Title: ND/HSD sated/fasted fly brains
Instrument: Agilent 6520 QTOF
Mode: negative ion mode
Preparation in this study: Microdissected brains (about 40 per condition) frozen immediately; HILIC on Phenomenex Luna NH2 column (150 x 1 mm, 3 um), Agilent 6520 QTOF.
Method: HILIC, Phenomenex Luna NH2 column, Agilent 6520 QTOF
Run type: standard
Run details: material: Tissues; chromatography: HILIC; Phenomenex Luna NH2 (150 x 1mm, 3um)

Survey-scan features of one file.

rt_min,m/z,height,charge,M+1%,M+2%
10.69,212.915,6.1e2,-,-,-
10.69,173.077,5.3e2,-,-,-
10.69,794.013,4.6e2,-,-,-
10.70,152.934,6.5e2,-,-,-
10.70,272.883,4.9e2,-,-,-
10.72,271.085,6.1e2,-,-,-
10.72,270.928,4.8e2,-,-,-
10.72,313.923,4.7e2,-,-,-
10.74,186.973,7.4e2,-,-,-
10.74,354.851,5.9e2,-,-,-
10.77,235.181,7.8e2,-,-,-
10.77,330.983,6.6e2,-,-,-
10.79,192.902,1.1e3,-,-,-
10.79,280.985,5.5e2,-,-,-
10.79,192.069,4.6e2,-,-,-
10.80,98.952,8.0e2,-,-,-
10.80,253.018,7.6e2,-,-,-
10.82,254.957,6.9e2,-,-,-
10.82,254.901,4.8e2,-,-,-
10.84,150.940,9.2e2,-,-,-
10.84,119.974,6.0e2,-,-,-
10.85,227.203,6.7e2,-,-,-
10.85,270.932,6.2e2,-,-,-
10.85,176.928,4.7e2,-,-,-
10.87,287.911,1.0e3,-,-,-
10.87,365.888,5.1e2,-,-,-
10.89,199.169,8.5e2,-,-,-
10.89,794.015,6.7e2,-,-,-
10.89,605.997,5.6e2,-,-,-
10.89,192.953,5.1e2,-,-,-
10.89,204.910,4.6e2,-,-,-
10.90,270.883,1.2e3,-,-,-
10.90,352.857,8.5e2,-,-,-
10.90,312.900,6.6e2,-,-,-
10.90,326.023,6.1e2,-,-,-
10.90,173.115,4.6e2,-,-,-
10.92,370.867,9.7e2,-,-,-
10.92,386.820,5.5e2,-,-,-
10.94,272.884,5.3e2,-,-,-
10.95,209.067,7.0e2,-,-,-
10.97,112.987,4.9e2,-,-,-
10.99,196.903,7.6e2,-,-,-
11.00,258.920,9.3e2,-,-,-
11.00,241.214,6.7e2,-,-,-
11.00,281.247,6.2e2,-,-,-
11.02,114.926,9.9e2,-,-,-
11.02,352.858,9.5e2,-,-,-
11.02,134.973,8.3e2,-,-,-
11.02,271.080,5.0e2,-,-,-
11.02,346.875,4.7e2,-,-,-
11.04,138.940,9.1e2,-,-,-
11.04,326.019,4.6e2,-,-,-
11.05,233.043,1.0e3,-,-,-
11.07,312.986,6.2e2,-,-,-
11.07,112.984,5.4e2,-,-,-
11.09,196.905,7.7e2,-,-,-
11.09,188.904,5.2e2,-,-,-
11.10,138.938,6.5e2,-,-,-
11.10,315.253,5.2e2,-,-,-
11.10,311.902,4.8e2,-,-,-
11.12,256.238,6.9e2,-,-,-
11.12,254.902,4.6e2,-,-,-
11.14,208.069,1.1e3,-,-,-
11.14,285.044,9.7e2,-,-,-
11.14,227.199,6.7e2,-,-,-
11.14,294.887,6.2e2,-,-,-
11.14,442.868,4.9e2,-,-,-
11.15,270.927,5.6e2,-,-,-
11.15,268.899,5.4e2,-,-,-
11.17,119.976,6.6e2,-,-,-
11.17,174.059,6.2e2,-,-,-
11.17,248.040,5.9e2,-,-,-
11.19,983.997,1.0e3,-,-,-
11.19,120.037,9.0e2,-,-,-
11.19,327.013,8.1e2,-,-,-
11.19,388.816,5.8e2,-,-,-
11.19,256.233,4.9e2,-,-,-
11.19,241.219,4.8e2,-,-,-
11.20,1031.982,7.0e2,-,-,-
11.20,293.889,6.7e2,-,-,-
11.20,794.006,6.1e2,-,-,-
11.22,1062.022,6.9e2,-,-,-
11.22,156.983,6.8e2,-,-,-
11.22,254.960,5.5e2,-,-,-
11.22,908.054,4.6e2,-,-,-
11.24,253.020,1.0e3,-,-,-
11.24,386.819,5.1e2,-,-,-
11.25,235.182,7.8e2,-,-,-
11.25,1042.045,7.8e2,-,-,-
11.25,807.990,7.7e2,-,-,-
11.25,138.939,6.4e2,-,-,-
11.27,120.040,6.3e2,-,-,-
11.27,176.926,5.3e2,-,-,-
11.27,122.967,4.7e2,-,-,-
11.29,248.046,5.4e2,-,-,-
11.29,354.848,5.2e2,-,-,-
11.30,208.071,1.1e3,-,-,-
11.30,261.057,9.2e2,-,-,-
11.30,336.897,8.0e2,-,-,-
11.30,173.078,5.1e2,-,-,-
11.30,112.987,4.6e2,-,-,-
11.32,293.892,6.2e2,-,-,-
11.32,275.107,5.0e2,-,-,-
11.39,287.916,7.3e2,-,-,-
11.39,285.050,5.6e2,-,-,-
11.40,233.048,1.0e3,-,-,-
11.40,119.979,5.9e2,-,-,-
11.42,214.919,8.9e2,-,-,-
11.45,177.042,8.0e2,-,-,-
11.45,227.201,6.3e2,-,-,-
11.45,134.973,5.6e2,-,-,-
11.45,289.911,5.2e2,-,-,-
11.47,294.891,6.7e2,-,-,-
11.49,248.875,4.5e2,-,-,-
11.50,214.913,1.0e3,-,-,-
11.50,271.088,4.7e2,-,-,-
11.52,209.066,5.2e2,-,-,-
11.54,135.971,7.7e2,-,-,-
11.54,112.984,5.0e2,-,-,-
11.55,285.045,6.8e2,-,-,-
11.55,270.930,5.3e2,-,-,-
11.55,192.071,4.6e2,-,-,-
11.57,193.054,1.1e3,-,-,-
11.57,997.015,6.0e2,-,-,-
11.57,958.976,4.6e2,-,-,-
11.57,61.989,4.5e2,-,-,-
11.59,258.919,7.4e2,-,-,-
11.59,254.960,6.2e2,-,-,-
11.60,983.997,8.0e2,-,-,-
11.60,114.925,7.8e2,-,-,-
11.60,807.985,5.1e2,-,-,-
11.60,227.199,4.8e2,-,-,-
11.60,958.964,4.5e2,-,-,-
11.62,192.956,5.6e2,-,-,-
11.62,241.215,5.2e2,-,-,-
11.64,706.988,4.6e2,-,-,-
11.67,287.912,9.2e2,-,-,-
11.69,327.016,7.0e2,-,-,-
11.69,235.181,6.8e2,-,-,-
11.69,270.927,5.6e2,-,-,-
11.70,192.902,1.0e3,-,-,-
11.70,968.003,1.0e3,-,-,-
11.70,366.885,8.9e2,-,-,-
11.70,138.018,5.3e2,-,-,-
11.70,152.936,5.3e2,-,-,-
11.72,794.008,5.2e2,-,-,-
11.74,121.029,6.7e2,-,-,-
11.74,354.853,6.2e2,-,-,-
11.74,272.879,5.2e2,-,-,-
11.74,173.075,4.8e2,-,-,-
11.75,339.033,7.4e2,-,-,-
11.75,120.037,7.2e2,-,-,-
11.75,274.054,5.9e2,-,-,-
11.75,188.901,5.7e2,-,-,-
11.77,268.901,5.1e2,-,-,-
11.79,268.897,5.7e2,-,-,-
11.80,196.902,6.3e2,-,-,-
11.80,199.171,6.0e2,-,-,-
11.82,177.038,5.7e2,-,-,-
11.84,366.889,8.6e2,-,-,-
11.84,150.940,5.5e2,-,-,-
11.84,204.911,5.0e2,-,-,-
11.85,134.975,8.9e2,-,-,-
11.85,261.057,8.0e2,-,-,-
11.87,156.988,8.6e2,-,-,-
11.87,129.093,5.9e2,-,-,-
11.89,233.044,8.7e2,-,-,-
11.89,336.899,6.1e2,-,-,-
11.90,327.014,7.0e2,-,-,-
11.90,112.985,6.3e2,-,-,-
11.90,119.975,5.8e2,-,-,-
11.90,137.935,4.7e2,-,-,-
11.92,370.866,7.1e2,-,-,-
11.92,227.204,6.4e2,-,-,-
11.92,706.990,5.9e2,-,-,-
11.92,1031.977,5.5e2,-,-,-
11.92,256.234,5.3e2,-,-,-
11.94,1030.012,1.1e3,-,-,-
11.94,186.973,6.8e2,-,-,-
11.95,366.885,8.6e2,-,-,-
11.97,241.215,4.6e2,-,-,-
11.99,138.940,9.3e2,-,-,-
11.99,192.068,5.6e2,-,-,-
11.99,386.817,4.7e2,-,-,-
12.00,177.041,7.9e2,-,-,-
12.02,807.989,7.2e2,-,-,-
12.02,214.915,7.0e2,-,-,-
12.04,230.915,5.6e2,-,-,-
12.05,129.089,6.0e2,-,-,-
12.07,325.018,8.6e2,-,-,-
12.09,233.046,9.2e2,-,-,-
12.09,293.890,7.2e2,-,-,-
12.10,254.901,6.8e2,-,-,-
12.12,186.971,7.2e2,-,-,-
12.12,274.881,5.2e2,-,-,-
12.14,227.201,7.2e2,-,-,-
12.15,155.945,1.1e3,-,-,-
12.17,339.035,5.7e2,-,-,-
12.17,150.943,4.9e2,-,-,-
12.19,270.882,8.0e2,-,-,-
12.19,199.169,7.1e2,-,-,-
12.20,193.054,9.6e2,-,-,-
12.20,354.852,6.0e2,-,-,-
12.20,1031.984,5.2e2,-,-,-
12.20,388.815,4.9e2,-,-,-
12.22,140.937,6.3e2,-,-,-
12.22,386.819,4.7e2,-,-,-
12.25,270.933,6.6e2,-,-,-
12.25,230.918,6.3e2,-,-,-
12.25,220.886,6.2e2,-,-,-
12.27,115.076,8.0e2,-,-,-
12.27,192.954,7.2e2,-,-,-
12.29,214.921,6.7e2,-,-,-
12.29,794.006,5.6e2,-,-,-
12.29,366.883,5.3e2,-,-,-
12.30,186.973,7.2e2,-,-,-
12.32,176.928,7.8e2,-,-,-
12.32,258.921,7.6e2,-,-,-
12.34,233.043,9.9e2,-,-,-
12.34,198.966,6.5e2,-,-,-
12.34,352.864,4.8e2,-,-,-
12.35,152.936,6.4e2,-,-,-
12.35,1031.980,6.3e2,-,-,-
12.35,881.023,5.3e2,-,-,-
12.35,135.968,4.5e2,-,-,-
12.37,156.987,9.4e2,-,-,-
12.40,233.925,9.1e2,-,-,-
12.40,208.070,9.1e2,-,-,-
12.40,115.076,7.7e2,-,-,-
12.42,233.046,8.8e2,-,-,-
12.42,352.856,7.0e2,-,-,-
12.42,208.072,6.1e2,-,-,-
12.42,198.961,5.1e2,-,-,-
12.44,908.058,5.1e2,-,-,-
12.44,958.964,4.8e2,-,-,-
12.49,193.052,8.8e2,-,-,-
12.49,253.019,8.6e2,-,-,-
12.49,370.869,4.6e2,-,-,-
12.50,249.031,7.7e2,-,-,-
12.50,230.914,5.6e2,-,-,-
12.52,174.060,5.1e2,-,-,-
12.54,152.937,5.8e2,-,-,-
12.55,294.894,6.0e2,-,-,-
12.55,246.895,5.2e2,-,-,-
12.57,140.937,6.3e2,-,-,-
12.57,150.939,6.0e2,-,-,-
12.57,216.922,4.6e2,-,-,-
12.60,233.047,1.0e3,-,-,-
12.60,285.046,6.9e2,-,-,-
12.60,135.971,5.8e2,-,-,-
12.62,193.055,8.9e2,-,-,-
12.62,984.000,8.6e2,-,-,-
12.62,214.924,7.0e2,-,-,-
12.65,310.901,1.2e3,-,-,-
12.65,188.938,1.1e3,-,-,-
12.65,174.056,5.5e2,-,-,-
12.70,339.035,5.2e2,-,-,-
12.70,246.893,4.9e2,-,-,-
12.72,352.861,7.5e2,-,-,-
12.72,128.034,5.2e2,-,-,-
12.72,706.989,4.6e2,-,-,-
12.74,235.180,6.8e2,-,-,-
12.75,193.051,1.0e3,-,-,-
12.75,212.912,5.2e2,-,-,-
12.77,230.913,5.4e2,-,-,-
12.79,958.977,4.6e2,-,-,-
12.80,235.181,8.7e2,-,-,-
12.80,270.878,8.1e2,-,-,-
12.80,227.199,5.7e2,-,-,-
12.82,354.851,5.2e2,-,-,-
12.82,241.217,4.7e2,-,-,-
12.84,233.046,1.1e3,-,-,-
12.84,137.937,4.9e2,-,-,-
12.84,173.076,4.6e2,-,-,-
12.85,325.018,9.3e2,-,-,-
12.85,192.901,9.0e2,-,-,-
12.85,120.037,8.0e2,-,-,-
12.85,112.984,7.4e2,-,-,-
12.85,129.092,5.0e2,-,-,-
12.89,254.958,1.2e3,-,-,-
12.89,386.818,5.0e2,-,-,-
12.90,249.031,9.0e2,-,-,-
12.90,339.037,4.6e2,-,-,-
12.92,230.916,8.6e2,-,-,-
12.94,983.991,7.3e2,-,-,-
12.94,129.090,4.6e2,-,-,-
12.95,258.919,6.6e2,-,-,-
12.95,807.986,5.6e2,-,-,-
12.95,388.816,5.4e2,-,-,-
12.95,794.002,4.7e2,-,-,-
12.97,352.855,7.9e2,-,-,-
12.99,193.055,8.1e2,-,-,-
12.99,174.061,6.1e2,-,-,-
12.99,177.036,5.6e2,-,-,-
13.00,214.922,9.3e2,-,-,-
13.00,370.864,5.6e2,-,-,-
13.02,176.929,9.5e2,-,-,-
13.02,152.938,6.0e2,-,-,-
13.04,258.921,6.3e2,-,-,-
13.07,339.032,4.9e2,-,-,-
13.09,208.067,8.5e2,-,-,-
13.09,177.038,6.2e2,-,-,-
13.10,230.912,5.6e2,-,-,-
13.10,294.893,5.0e2,-,-,-
13.12,152.935,8.3e2,-,-,-
13.12,227.201,6.3e2,-,-,-
13.14,983.997,7.3e2,-,-,-
13.14,327.015,5.8e2,-,-,-
13.14,241.217,5.0e2,-,-,-
13.15,261.056,6.2e2,-,-,-
13.15,807.983,5.1e2,-,-,-
13.17,352.862,7.7e2,-,-,-
13.17,199.172,5.8e2,-,-,-
13.17,140.938,5.3e2,-,-,-
13.19,958.974,4.8e2,-,-,-
13.22,253.020,7.8e2,-,-,-
13.24,336.900,6.7e2,-,-,-
13.25,339.033,6.7e2,-,-,-
13.25,294.887,5.5e2,-,-,-
13.25,188.903,5.3e2,-,-,-
13.25,254.898,5.2e2,-,-,-
13.30,177.043,6.3e2,-,-,-
13.30,258.918,6.3e2,-,-,-
13.30,196.901,5.8e2,-,-,-
13.32,325.021,1.1e3,-,-,-
13.34,233.044,8.8e2,-,-,-
13.34,274.881,5.3e2,-,-,-
13.35,192.956,8.0e2,-,-,-
13.37,312.895,4.6e2,-,-,-
13.39,248.871,6.7e2,-,-,-
13.39,254.905,5.6e2,-,-,-
13.39,294.893,5.5e2,-,-,-
13.39,997.017,4.9e2,-,-,-
13.44,214.919,8.5e2,-,-,-
13.44,196.909,6.2e2,-,-,-
13.45,94.981,1.1e3,-,-,-
13.45,230.915,6.5e2,-,-,-
13.47,388.816,5.9e2,-,-,-
13.47,958.973,4.9e2,-,-,-
13.49,336.900,6.7e2,-,-,-
13.50,150.939,8.5e2,-,-,-
13.50,285.047,6.0e2,-,-,-
13.50,268.902,4.6e2,-,-,-
13.52,272.878,5.8e2,-,-,-
13.60,121.029,9.8e2,-,-,-
13.60,196.904,6.6e2,-,-,-
13.62,214.915,1.0e3,-,-,-
13.62,186.972,6.9e2,-,-,-
13.64,220.886,7.0e2,-,-,-
13.64,120.038,6.8e2,-,-,-
13.64,177.042,5.7e2,-,-,-
13.64,209.068,5.2e2,-,-,-
13.65,270.931,1.1e3,-,-,-
13.65,193.053,9.2e2,-,-,-
13.65,115.076,8.2e2,-,-,-
13.65,204.910,7.6e2,-,-,-
13.65,174.060,7.1e2,-,-,-
13.65,177.036,5.9e2,-,-,-
13.67,150.942,7.7e2,-,-,-
13.69,294.890,6.1e2,-,-,-
13.70,208.067,7.8e2,-,-,-
13.70,256.237,5.4e2,-,-,-
13.74,112.986,6.2e2,-,-,-
13.74,176.930,6.1e2,-,-,-
13.74,881.027,5.0e2,-,-,-
13.75,196.993,5.4e2,-,-,-
13.77,249.033,1.2e3,-,-,-
13.77,254.961,9.2e2,-,-,-
13.79,212.912,7.6e2,-,-,-
13.79,227.200,5.4e2,-,-,-
13.80,311.905,5.6e2,-,-,-
13.82,325.018,1.1e3,-,-,-
13.82,366.887,6.6e2,-,-,-
13.82,165.019,6.5e2,-,-,-
13.82,271.884,4.7e2,-,-,-
13.84,287.911,8.1e2,-,-,-
13.84,254.957,7.3e2,-,-,-
13.84,137.936,5.5e2,-,-,-
13.85,293.892,7.9e2,-,-,-
13.87,248.873,8.1e2,-,-,-
13.87,135.970,5.6e2,-,-,-
13.87,122.967,5.0e2,-,-,-
13.87,274.051,4.5e2,-,-,-
13.89,249.026,1.2e3,-,-,-
13.89,192.955,9.6e2,-,-,-
13.89,261.055,6.8e2,-,-,-
13.89,285.043,6.6e2,-,-,-
13.89,388.814,6.2e2,-,-,-
13.89,195.044,5.9e2,-,-,-
13.89,209.065,4.7e2,-,-,-
13.90,196.904,9.2e2,-,-,-
13.90,177.042,6.6e2,-,-,-
13.90,274.881,6.4e2,-,-,-
13.90,152.933,6.3e2,-,-,-
13.90,173.076,6.0e2,-,-,-
13.90,312.899,5.8e2,-,-,-
13.92,214.920,1.0e3,-,-,-
13.92,327.013,5.3e2,-,-,-
13.94,233.046,5.8e2,-,-,-
13.94,176.929,5.1e2,-,-,-
